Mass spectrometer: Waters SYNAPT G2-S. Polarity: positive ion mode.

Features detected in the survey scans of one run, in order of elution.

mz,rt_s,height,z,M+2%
222.961,182,1.3e3,-,-
325.199,182,1.2e3,-,-
181.123,182,9.7e2,-,-
125.096,182,9.4e2,-,-
207.986,182,8.7e2,-,-
393.187,182,7.7e2,-,-
163.112,182,7.1e2,-,-
395.171,182,7.1e2,-,-
265.106,182,5.8e2,-,-
201.128,182,3.9e2,-,-
447.092,183,3.4e3,-,-
264.121,183,2.3e3,-,-
139.112,183,7.2e2,-,-
301.125,183,6.2e2,-,-
221.154,183,5.3e2,-,-
269.136,184,9.3e2,-,-
419.134,185,7.2e3,1,-
489.097,185,5.9e3,-,-
107.050,185,5.6e3,-,-
133.065,185,5.0e3,-,-
443.092,185,4.7e3,1,-
309.111,185,4.1e3,-,-
251.162,185,3.9e3,1,-
365.102,185,3.5e3,-,-
237.149,185,2.4e3,-,-
339.122,185,2.2e3,-,-
255.102,185,1.9e3,-,-
229.044,185,1.6e3,-,-
463.099,185,1.6e3,-,-
279.096,185,1.4e3,-,-
219.138,185,1.4e3,-,-
472.046,185,1.2e3,-,-
241.069,185,8.3e2,-,-
461.103,185,7.6e2,-,-
517.114,185,7.2e2,-,-
409.022,185,6.2e2,-,-
532.079,185,6.1e2,-,-
173.003,185,5.1e2,-,-
157.008,185,5.1e2,-,-
200.998,185,4.2e2,-,-
131.049,186,5.1e3,-,-
103.054,186,2.2e3,-,-
415.097,186,1.2e3,-,-
475.054,186,4.6e2,-,-
413.215,187,3.0e3,-,-
346.167,187,5.6e2,-,-
181.086,188,2.1e3,-,-
267.952,188,5.6e2,-,-
180.986,188,5.1e2,-,-
273.076,189,5.1e3,-,-
449.108,189,2.0e3,-,-
166.959,189,1.5e3,-,-
179.990,189,5.8e2,-,-
189.091,189,5.0e2,-,-
299.054,189,4.7e2,-,-
144.102,189,4.2e2,-,-
237.123,190,4.0e3,-,-
303.153,190,3.7e3,-,-
279.134,190,2.7e3,-,-
150.092,190,1.1e3,-,-
276.126,190,6.4e2,-,-
204.102,191,1.8e3,-,-
453.077,191,8.0e2,-,-
264.121,191,6.6e2,-,-
302.196,191,6.0e2,-,-
253.143,191,4.9e2,-,-
339.123,192,7.8e3,-,-
861.219,192,7.3e3,1,-
255.102,192,6.8e3,-,-
859.241,192,6.5e3,-,-
226.144,192,4.8e3,-,-
347.092,192,4.6e3,-,-
401.123,192,4.5e3,1,-
285.112,192,4.3e3,-,-
443.092,192,4.1e3,1,-
263.054,192,4.1e3,-,-
438.107,192,3.9e3,-,-
425.142,192,3.6e3,1,-
503.124,192,3.6e3,-,-
165.055,192,3.5e3,-,-
219.065,192,3.2e3,-,-
189.055,192,3.2e3,-,-
397.086,192,3.0e3,-,-
149.060,192,2.9e3,-,-
484.118,192,2.8e3,1,-
843.267,192,2.5e3,-,-
369.092,192,2.5e3,-,-
875.207,192,2.3e3,1,-
471.087,192,2.3e3,1,-
337.107,192,2.2e3,-,-
473.052,192,2.2e3,1,-
463.097,192,2.1e3,-,-
381.091,192,2.0e3,-,-
619.123,192,2.0e3,-,-
648.173,192,1.9e3,-,-
279.101,192,1.6e3,-,-
173.060,192,1.6e3,-,-
201.055,192,1.5e3,-,-
105.070,192,1.5e3,-,-
891.180,192,1.4e3,-,-
